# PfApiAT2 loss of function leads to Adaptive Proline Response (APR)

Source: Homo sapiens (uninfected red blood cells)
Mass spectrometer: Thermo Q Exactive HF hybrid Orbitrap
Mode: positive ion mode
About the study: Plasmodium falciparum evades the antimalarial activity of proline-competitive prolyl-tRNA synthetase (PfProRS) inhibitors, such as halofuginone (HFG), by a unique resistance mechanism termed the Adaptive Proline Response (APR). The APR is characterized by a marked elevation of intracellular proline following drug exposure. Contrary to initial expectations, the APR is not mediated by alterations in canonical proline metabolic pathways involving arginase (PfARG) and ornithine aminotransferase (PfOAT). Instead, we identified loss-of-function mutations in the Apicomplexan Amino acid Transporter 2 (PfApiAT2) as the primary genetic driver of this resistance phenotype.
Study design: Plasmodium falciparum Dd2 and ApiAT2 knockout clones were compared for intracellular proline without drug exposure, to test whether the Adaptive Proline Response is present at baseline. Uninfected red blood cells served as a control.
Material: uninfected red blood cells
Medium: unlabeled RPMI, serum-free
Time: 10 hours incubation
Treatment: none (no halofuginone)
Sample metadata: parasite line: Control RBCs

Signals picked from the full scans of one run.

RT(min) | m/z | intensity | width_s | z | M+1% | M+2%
2.06 | 123.081 | 2.1e6 | 6 | - | - | -
2.06 | 250.177 | 1.6e6 | 2 | - | - | -
2.06 | 291.216 | 1.5e6 | 2 | 1 | 16 | 33
2.06 | 308.242 | 3.6e5 | 2 | - | - | -
2.06 | 235.190 | 3.6e5 | 2 | - | - | -
2.06 | 633.253 | 3.4e5 | 2 | - | - | -
2.06 | 223.132 | 3.3e5 | 5 | - | - | -
2.06 | 235.154 | 3.3e5 | 2 | - | - | -
2.06 | 127.112 | 3.0e5 | 5 | - | - | -
2.06 | 183.174 | 2.8e5 | 2 | - | - | -
2.06 | 308.294 | 2.5e5 | 3 | - | - | -
2.06 | 448.232 | 2.7e6 | 2 | 1 | 26 | -
2.06 | 254.211 | 2.2e6 | 2 | 1 | 15 | -
2.06 | 198.076 | 1.8e6 | 3 | 1 | 11 | -
2.06 | 347.159 | 1.8e6 | 2 | 1 | 21 | -
2.06 | 362.253 | 1.7e6 | 2 | 1 | 19 | -
2.06 | 161.132 | 1.7e6 | 2 | - | - | -
2.06 | 391.149 | 1.5e6 | 2 | 1 | 22 | -
2.06 | 613.264 | 1.4e6 | 2 | 1 | 33 | -
2.06 | 200.201 | 1.3e6 | 2 | 1 | 13 | -
2.06 | 154.086 | 1.3e6 | 3 | - | - | -
2.06 | 370.331 | 1.3e6 | 2 | 1 | 25 | -
2.06 | 331.128 | 1.2e6 | 3 | 1 | 20 | -
2.06 | 482.228 | 1.0e6 | 2 | 1 | 28 | -
2.06 | 494.191 | 9.7e5 | 3 | 1 | 25 | -
2.06 | 599.249 | 9.1e5 | 4 | 1 | 32 | -
2.06 | 183.078 | 8.6e5 | 2 | - | - | -
2.06 | 115.076 | 8.5e5 | 3 | - | - | -
2.06 | 380.336 | 8.5e5 | 2 | 1 | 30 | -
2.06 | 272.221 | 8.0e5 | 2 | - | - | -
2.06 | 251.164 | 7.7e5 | 4 | - | - | -
2.06 | 407.180 | 7.7e5 | 2 | - | - | -
2.06 | 437.373 | 7.7e5 | 2 | - | - | -
2.06 | 480.176 | 7.2e5 | 2 | - | - | -
2.06 | 645.290 | 7.1e5 | 2 | 1 | 27 | -
2.06 | 101.060 | 6.9e5 | 3 | - | - | -
2.06 | 111.081 | 6.9e5 | 4 | - | - | -
2.06 | 267.159 | 6.9e5 | 4 | - | - | -
2.06 | 450.202 | 6.6e5 | 5 | - | - | -
2.06 | 239.200 | 6.5e5 | 2 | - | - | -
